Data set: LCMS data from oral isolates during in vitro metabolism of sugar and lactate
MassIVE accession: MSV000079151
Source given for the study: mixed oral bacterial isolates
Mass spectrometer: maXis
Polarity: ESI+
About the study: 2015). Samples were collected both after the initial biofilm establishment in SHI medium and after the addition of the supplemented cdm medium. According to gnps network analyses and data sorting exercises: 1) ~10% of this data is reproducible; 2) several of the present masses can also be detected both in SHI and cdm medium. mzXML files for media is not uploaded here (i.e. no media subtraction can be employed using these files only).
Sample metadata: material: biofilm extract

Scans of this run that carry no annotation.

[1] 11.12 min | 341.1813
341.177 100
167.034 9
161.129 9
175.147 8
163.081 7
209.897 6
213.037 6
201.122 6
339.160 6
121.015 6
185.050 5
291.118 5
312.094 5
285.219 5
123.084 5
184.033 5
311.135 5
134.101 5

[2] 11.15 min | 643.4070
341.178 100
345.107 70
342.182 36
359.186 24
346.111 16
325.207 11
347.197 10
327.225 10
343.178 10
345.166 9
344.215 9
347.109 9
360.185 8
301.124 7
329.239 6
194.999 6
336.283 6
353.690 6

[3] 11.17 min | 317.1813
315.226 100
287.168 56
297.152 56
205.075 54
237.117 50
109.103 48
147.115 48
201.045 47
150.062 46
243.134 46
97.967 44
110.973 44
149.096 44
307.184 44
177.123 43
207.069 43
257.155 43
315.301 43

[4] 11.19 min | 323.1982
323.195 100
156.138 20
321.235 7
220.059 5
321.169 5
280.173 4
95.048 4
157.143 4
277.259 4
195.063 4
303.231 4
183.141 4
91.072 4
121.100 3
320.001 3
131.083 3
287.196 3
274.071 3

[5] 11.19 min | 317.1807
317.179 100
315.229 12
137.104 10
277.113 8
149.060 8
209.090 8
269.308 8
305.144 8
168.098 8
200.031 8
110.975 8
165.128 8
271.210 8
131.019 7
133.101 7
315.171 7
119.016 7
177.128 7

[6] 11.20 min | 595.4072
317.178 100
335.189 56
318.179 21
336.192 16
374.300 8
325.214 8
327.228 7
319.183 7
301.192 7
593.373 6
329.246 6
109.098 6
323.196 6
317.085 5
322.166 5
215.183 5
307.203 5
291.179 5

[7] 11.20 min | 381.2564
381.253 100
317.174 16
323.197 12
379.294 9
379.218 8
341.210 8
177.163 8
187.124 7
127.045 7
224.036 7
325.208 7
261.086 6
109.098 6
285.139 6
360.013 6
365.327 6
226.135 6
238.062 6

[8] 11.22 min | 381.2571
381.252 100
341.207 15
323.195 12
339.188 12
173.130 11
343.225 11
308.120 8
169.103 8
320.151 7
311.307 7
278.108 7
285.172 7
234.148 7
341.310 7
207.089 7
345.026 7
297.214 6
359.172 6

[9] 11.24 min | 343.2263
343.223 100
341.239 11
341.207 5
156.141 5
281.140 5
256.074 4
109.109 4
159.027 4
283.210 4
301.194 4
131.085 4
273.182 4
215.040 4
165.994 4
211.208 4
267.092 3
299.228 3
298.220 3

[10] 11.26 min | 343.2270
343.225 100
304.261 11
341.247 5
341.202 5
211.035 4
320.205 4
160.124 4
149.977 3
256.049 3
162.132 3
284.202 3
269.226 3
277.084 3
285.176 3
325.206 3
286.302 3
163.081 3
213.165 3

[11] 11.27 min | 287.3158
287.314 100
161.097 60
159.079 50
269.230 42
217.160 41
271.247 35
185.136 33
132.095 31
173.125 31
285.218 30
109.105 29
237.145 29
275.156 29
111.118 28
129.070 28
163.118 28
159.113 27
259.204 27

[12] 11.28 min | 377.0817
377.078 100
375.307 6
156.135 5
375.243 4
374.305 4
221.174 3
282.099 3
157.138 3
172.134 2
147.959 2
208.027 2
100.076 2
175.076 2
308.941 2
339.214 2
149.018 2
166.081 2
268.176 2

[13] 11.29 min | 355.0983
156.138 100
355.098 24
157.141 11
336.293 10
353.325 8
182.000 6
295.287 6
308.319 6
335.188 6
196.118 6
301.688 5
313.287 5
101.044 5
306.129 5
181.974 5
100.080 5
303.172 5
333.731 5

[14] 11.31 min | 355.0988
156.138 100
355.094 36
157.140 21
353.317 12
308.302 8
266.227 7
335.187 6
336.296 6
332.217 5
191.180 5
311.778 5
169.080 5
267.166 5
96.087 5
278.241 5
252.147 5
312.325 5
331.267 5

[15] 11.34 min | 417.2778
417.275 100
377.077 10
258.088 7
392.183 7
130.164 6
399.281 6
184.074 6
265.186 6
376.230 6
228.184 6
299.035 6
145.109 6
281.902 6
287.233 6
223.144 5
369.160 5
329.209 5
372.068 5

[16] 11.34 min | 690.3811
377.078 100
378.083 33
379.072 18
380.074 8
336.230 6
172.111 6
336.289 6
374.304 6
417.269 6
513.709 4
310.181 4
120.077 4
216.927 4
687.601 4
391.935 4
375.305 4
375.265 4
422.025 4

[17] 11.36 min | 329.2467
329.244 100
327.229 91
319.696 16
215.174 15
286.305 15
185.131 14
271.048 13
119.089 13
234.139 13
222.888 13
271.196 12
327.305 12
257.222 12
161.125 12
306.153 12
315.701 11
93.932 11
289.203 11

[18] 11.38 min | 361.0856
172.116 100
173.119 22
116.051 21
341.127 13
305.187 12
340.205 12
321.188 12
163.150 12
231.137 11
335.180 11
184.077 10
218.118 10
191.120 10
262.896 10
327.194 10
357.134 10
209.116 9
116.927 9

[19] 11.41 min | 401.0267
172.116 100
361.081 70
184.073 24
343.225 11
173.114 11
376.244 11
345.189 10
365.171 9
367.978 9
104.061 9
105.072 9
118.045 9
338.976 9
399.375 9
174.111 9
357.288 8
368.117 8
362.085 8

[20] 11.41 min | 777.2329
439.132 100
172.115 65
441.130 48
116.053 26
562.010 22
285.029 17
440.137 16
441.304 14
173.117 13
382.066 13
441.027 12
613.613 11
295.033 10
341.950 10
184.068 10
283.273 9
442.304 9
140.139 9

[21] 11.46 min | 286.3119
286.309 100
171.117 10
269.231 10
163.105 8
284.798 8
123.118 7
93.072 7
173.091 7
256.266 7
135.082 7
156.096 7
161.096 7
215.174 7
179.144 6
217.161 6
107.084 6
159.114 6
245.187 6

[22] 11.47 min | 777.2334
439.132 100
441.132 45
440.134 42
172.114 42
116.052 23
285.024 14
442.135 13
156.138 13
441.297 12
367.238 12
773.450 11
140.145 11
174.111 10
730.101 9
775.433 9
774.457 8
195.976 8
184.071 8

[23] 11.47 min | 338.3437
172.114 100
116.051 37
173.116 25
174.113 9
279.245 6
297.187 6
118.051 6
211.144 6
131.085 5
179.179 5
150.126 5
117.054 5
186.126 4
297.218 4
261.948 4
270.970 4
117.978 4
278.241 4

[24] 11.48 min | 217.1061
217.104 100
215.125 14
214.113 10
174.989 10
124.912 9
152.997 9
147.978 8
203.114 8
174.135 8

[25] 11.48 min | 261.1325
261.131 100
259.205 17
174.959 12
239.914 12
202.114 10
217.108 10
243.032 9
192.191 9
110.105 9
259.090 9
203.190 8
147.079 8
243.007 7
259.122 7
137.137 7
259.278 7
126.973 5
222.187 4

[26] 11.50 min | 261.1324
261.130 100
259.280 15
121.096 9
203.140 9
180.011 8
240.130 8
150.101 8
259.202 8
128.007 7
234.093 7
160.129 7
192.901 7
241.103 6
243.078 6
162.112 5
190.084 4
258.050 4

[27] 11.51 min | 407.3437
407.343 100
367.236 30
184.075 11
264.270 11
195.093 8
330.250 6
182.083 6
166.030 5
259.240 5
315.009 4
241.118 4
168.082 4
193.106 4
313.115 4
156.142 4
386.282 4
394.298 4
135.002 4

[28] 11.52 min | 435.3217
435.318 100
282.284 18
308.149 13
213.127 13
309.146 10
294.189 10
257.120 10
433.219 10
142.130 9
257.184 9
395.258 9
298.148 9
251.064 9
143.083 8
123.040 8
252.185 8
299.201 8
415.140 8

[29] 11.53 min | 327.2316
327.231 100
271.238 29
325.211 28
286.307 27
325.265 22
198.029 17
274.163 16
285.271 15
194.017 13
121.098 13
309.242 13
256.180 13
265.254 13
269.230 12
275.232 12
91.053 11
267.154 11
309.214 11

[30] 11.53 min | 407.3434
407.340 100
184.070 13
398.864 7
182.086 7
367.237 6
342.269 6
223.046 5
368.163 5
374.336 5
207.167 5
387.225 4
196.040 4
299.201 4
399.341 4
264.268 4
195.091 4
112.993 4
307.209 4

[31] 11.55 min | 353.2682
353.265 100
331.213 13
310.312 13
335.288 12
314.300 11
200.986 9
310.219 9
312.235 9
211.095 8
332.119 8
205.997 8
251.266 8
185.004 8
111.061 8
312.189 8
281.124 7
237.139 7
279.202 7

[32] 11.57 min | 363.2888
363.285 100
325.218 51
203.128 14
226.956 14
290.022 14
176.996 12
337.241 12
265.072 11
113.960 11
231.209 11
345.278 11
172.116 11
158.962 11
232.931 11
152.941 10
263.151 10
293.227 10
160.966 10

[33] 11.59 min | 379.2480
379.243 100
311.191 30
313.197 27
377.388 21
339.227 21
330.000 17
289.091 16
172.115 16
293.171 16
377.219 16
269.223 15
169.100 15
299.176 15
221.082 15
311.683 15
335.212 15
197.058 15
329.104 14

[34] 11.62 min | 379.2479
379.245 100
339.227 19
177.051 13
330.221 9
195.055 9
198.138 8
234.044 8
172.122 8
354.207 8
341.249 8
311.097 8
377.407 8
133.098 8
202.122 7
297.214 7
369.234 7
197.047 7
200.949 7

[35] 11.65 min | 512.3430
367.194 100
368.195 36
173.130 15
329.247 14
509.321 13
369.199 11
439.250 11
296.230 10
157.029 9
330.243 9
198.074 9
143.086 9
219.066 9
349.241 9
105.072 9
117.069 9
510.392 9
306.174 9

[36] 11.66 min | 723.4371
373.211 100
723.431 64
374.212 46
701.443 19
184.071 18
329.247 17
405.221 17
408.778 17
419.294 16
579.561 14
721.464 14
241.158 14
164.025 14
241.198 13
135.116 13
369.194 13
543.493 13
425.302 13

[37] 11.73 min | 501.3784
501.376 100
270.151 13
147.081 12
371.691 10
135.082 10
136.111 10
216.924 10
441.731 10
201.037 10
200.174 10
476.895 10
289.162 9
436.976 9
481.186 9
299.207 8
498.294 8
173.078 8
226.959 8

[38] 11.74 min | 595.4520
309.219 100
327.227 23
310.222 18
311.226 9
595.447 9
328.232 7
308.275 7
512.306 6
145.101 6
593.397 6
135.078 6
205.201 6
449.452 5
135.122 5
223.022 5
307.104 4
287.226 4
307.204 4

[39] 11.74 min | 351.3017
309.219 100
310.223 44
349.209 29
327.228 17
328.230 11
291.262 7
311.221 6
112.991 5
351.302 5
288.242 5
331.305 5
165.072 4
295.282 4
347.233 4
308.169 4
204.039 4
153.167 4
333.273 4

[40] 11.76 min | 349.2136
349.210 100
309.217 59
327.229 20
310.218 15
347.185 5
311.224 4
309.268 4
308.214 3
133.105 3
143.087 3
181.099 3
329.238 3
137.130 3
199.069 3
317.128 3
131.081 3
292.954 3
343.169 3

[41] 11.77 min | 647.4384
343.194 100
344.197 33
361.205 32
362.206 7
345.196 6
264.268 4
327.215 4
644.009 3
116.051 3
505.465 3
631.654 2
343.308 2
379.273 2
357.141 2
630.619 2
209.113 2
341.248 2
369.286 2

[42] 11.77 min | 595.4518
309.220 100
327.228 41
310.222 39
579.509 32
592.589 20
580.511 19
593.402 17
481.251 14
595.445 14
592.486 14
327.179 13
144.044 13
144.075 13
375.357 13
107.085 12
150.126 12
245.183 12
324.987 12

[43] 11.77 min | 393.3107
393.308 100
226.215 14
282.278 5
343.193 2
167.080 2
197.050 2
194.014 2
330.706 2
128.142 2
283.283 2
348.993 2
123.117 2
388.463 1
144.957 1
377.071 1
337.084 1
291.203 1
254.005 1

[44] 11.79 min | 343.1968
343.193 100
341.245 13
305.249 12
147.122 9
193.050 9
133.100 9
211.065 8
181.055 8
299.237 8
233.056 8
195.152 7
105.005 6
341.210 6
135.117 6
133.064 6
163.079 6
327.226 6
161.100 6

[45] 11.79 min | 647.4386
343.194 100
361.205 24
344.196 21
327.218 6
362.208 6
349.208 6
644.010 5
345.201 5
350.215 4
644.473 4
645.003 4
443.196 3
123.101 3
363.209 3
523.464 3
644.066 3
645.630 2
311.282 2

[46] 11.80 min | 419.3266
419.324 100
349.214 22
417.276 15
350.219 10
254.243 9
121.102 8
130.999 8
184.117 8
191.177 8
358.156 8
378.769 8
396.760 8
266.165 7
229.078 7
311.293 7
243.174 7
313.234 7
361.215 7

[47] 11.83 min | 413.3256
413.321 100
411.375 13
343.192 12
310.254 11
311.289 10
367.339 10
331.140 10
212.236 10
278.959 9
368.261 9
411.329 9
121.032 9
197.131 9
271.710 9
236.055 9
411.283 9
135.075 9
258.088 9

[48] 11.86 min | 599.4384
337.204 100
319.193 64
338.207 28
286.305 13
320.199 13
355.216 12
297.278 8
321.226 7
287.235 6
317.244 6
339.213 6
341.197 5
365.158 5
357.223 4
185.152 4
597.452 4
303.215 4
287.324 3

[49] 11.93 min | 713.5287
399.241 100
381.233 58
417.250 55
400.244 33
184.074 28
382.236 25
172.114 18
418.249 17
401.246 15
348.328 14
664.591 14
337.269 13
399.193 13
340.216 13
414.295 12
385.227 12
487.348 11
704.512 11

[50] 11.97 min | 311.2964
311.300 100
309.219 25
308.304 25
131.085 22
147.120 19
155.124 17
175.105 15
285.025 14
287.020 13
230.133 13
177.165 13
111.114 12
210.012 12
309.134 12
287.138 11
251.193 8
284.098 7

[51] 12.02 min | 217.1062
217.104 100
125.036 10
129.061 8
205.135 7
195.127 6
176.152 6
119.085 5
215.128 4

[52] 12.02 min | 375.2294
206.081 100
347.294 73
366.274 68
172.116 64
204.086 56
373.270 55
328.316 49
327.723 45
354.271 44
305.251 36
363.753 34
320.764 34
338.727 34
341.251 34
352.160 32
339.232 32
364.778 32
359.258 31

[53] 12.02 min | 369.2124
204.087 100
172.116 17
367.280 11
329.240 8
347.291 7
128.143 7
356.290 7
175.145 5
309.209 5
327.233 5
369.211 5
205.088 5
130.064 4
239.169 4
322.191 4
234.041 4
358.255 4
212.120 4

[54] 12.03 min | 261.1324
261.130 100
117.069 14
245.219 12
259.120 10
207.903 10
179.181 10
131.083 9
246.959 9
222.184 8
185.990 7
214.116 7
259.279 7
109.098 6
136.925 6
123.110 5
165.166 5
223.179 4
249.273 4

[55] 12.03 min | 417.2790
417.277 100
350.302 86
351.300 17
130.162 9
163.150 8
184.075 7
287.104 7
266.084 7
370.216 7
415.253 7
388.216 7
269.095 7
375.260 7
343.180 7
137.093 7
391.327 6
184.125 6
226.959 6

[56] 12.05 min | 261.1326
261.129 100
259.279 12
228.112 7
133.020 7
127.005 7
199.069 7
158.010 7
130.999 7
247.116 7
203.147 6
252.118 5
119.089 4
242.262 4
203.184 4

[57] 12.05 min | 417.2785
417.276 100
350.301 43
351.311 13
178.059 11
229.020 10
120.081 10
387.291 10
387.322 10
312.836 10
402.237 10
349.253 10
307.233 9
167.085 9
398.232 9
322.152 9
369.211 9
411.191 9
376.244 8

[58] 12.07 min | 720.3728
393.055 100
172.115 46
350.302 37
184.074 28
395.050 21
173.117 19
116.052 18
351.306 16
394.059 13
718.585 13
204.085 12
396.045 10
393.302 8
349.261 7
717.444 7
135.116 6
174.114 6
393.219 6

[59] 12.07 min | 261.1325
261.130 100
206.102 6
217.091 6
119.085 5
137.135 5
237.111 5
123.119 4
232.206 4
207.138 4
243.205 4
222.181 4
253.108 3
259.114 3
241.180 3
175.145 3
163.109 3
259.195 3
207.866 2

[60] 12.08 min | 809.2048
439.131 100
184.073 76
441.129 47
172.115 43
440.132 18
116.052 17
434.993 16
442.132 15
478.326 14
432.991 14
473.092 11
436.989 11
807.536 11
173.117 9
443.127 8
481.336 7
437.982 7
287.018 7

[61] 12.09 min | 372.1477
372.145 100
316.083 44
260.019 38
191.141 18
204.087 15
167.992 8
317.084 8
166.985 8
261.025 6
318.076 4
262.014 4
163.109 4
121.098 3
135.080 3
206.084 3
192.145 3
329.251 3
172.117 2

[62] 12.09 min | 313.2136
313.210 100
265.251 26
311.236 24
247.239 17
235.224 17
176.158 16
290.806 16
95.085 15
154.127 15
188.999 15
125.090 14
205.193 13
266.279 12
153.066 12
196.174 12
271.259 11
272.081 11
297.262 11

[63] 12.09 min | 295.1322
295.128 100
239.066 15
149.014 15
163.036 15
247.240 14
151.032 12
265.251 12
177.165 10
124.031 9
220.105 9
137.130 9
270.164 8
183.007 8
293.193 8
187.148 8
227.199 8
139.116 7
252.254 7

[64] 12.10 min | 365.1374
365.135 100
309.225 24
325.208 22
322.281 21
286.259 19
327.236 19
249.144 18
264.260 18
140.986 16
169.007 16
339.203 16
225.041 16
237.127 15
304.133 15
327.172 15
363.242 14
146.975 14
269.929 14

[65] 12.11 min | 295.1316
295.127 100
163.032 18
183.004 17
149.018 14
150.024 14
135.112 12
149.136 9
263.157 9
265.253 9
205.076 8
136.023 7
176.053 7
274.186 7
177.051 7
239.066 6
199.162 6
109.103 6
145.097 6

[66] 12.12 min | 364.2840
364.282 100
325.210 25
184.069 23
362.309 16
236.238 16
337.203 15
172.119 15
166.022 14
98.948 13
226.974 13
97.098 13
170.995 13
283.173 13
321.106 12
209.085 12
117.046 11
323.296 11
313.210 11

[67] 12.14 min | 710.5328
383.216 100
172.115 55
384.216 29
116.052 21
385.213 20
173.121 9
350.297 6
386.211 4
438.270 4
118.056 3
417.214 3
145.101 3
174.110 3
119.052 3
707.436 3
269.216 2
643.992 2
708.423 2

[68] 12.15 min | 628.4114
628.405 100
339.283 89
172.115 33
340.290 20
324.228 13
626.114 13
626.503 12
116.055 11
201.000 11
243.171 11
252.874 11
269.223 11
156.139 11
341.288 11
486.816 11
161.057 10
271.212 10
285.256 10

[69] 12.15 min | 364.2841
172.114 100
173.118 80
156.140 47
157.142 44
174.113 32
116.053 25
317.798 18
123.123 17
319.204 17
333.044 17
209.093 16
336.781 16
302.237 16
139.071 15
165.126 15
158.967 15
345.274 15
279.098 14

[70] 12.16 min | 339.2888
339.286 100
337.265 17
337.224 6
162.046 5
278.035 5
257.104 4
318.227 4
326.197 4
328.224 4
202.986 4
316.221 4
336.215 4
209.087 4
259.125 4
135.000 4
209.133 4
311.321 4
321.259 4

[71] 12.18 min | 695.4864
383.215 100
172.115 56
384.218 19
335.256 16
116.053 12
336.258 7
173.119 6
385.213 6
693.500 3
386.220 2
383.306 2

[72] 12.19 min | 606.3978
606.392 100
335.251 38
604.455 30
603.368 20
339.289 18
559.312 17
430.753 16
149.098 15
444.811 14
597.409 14
589.487 13
151.071 13
150.128 13
367.159 13
437.346 13
316.292 12
351.220 12
549.401 12

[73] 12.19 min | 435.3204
435.319 100
397.230 21
316.175 12
322.220 11
410.236 11
105.066 10
379.251 10
329.242 10
124.084 10
264.273 10
414.252 10
415.249 9
157.099 9
177.128 9
243.165 8
373.301 8
419.339 8
433.318 8

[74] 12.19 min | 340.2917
340.289 100
338.267 85
330.746 50
338.756 47
169.103 46
282.276 44
192.150 42
181.118 41
243.149 41
328.736 38
297.211 36
306.236 36
338.337 36
229.054 34
337.256 32
139.114 31
239.175 31
313.312 30
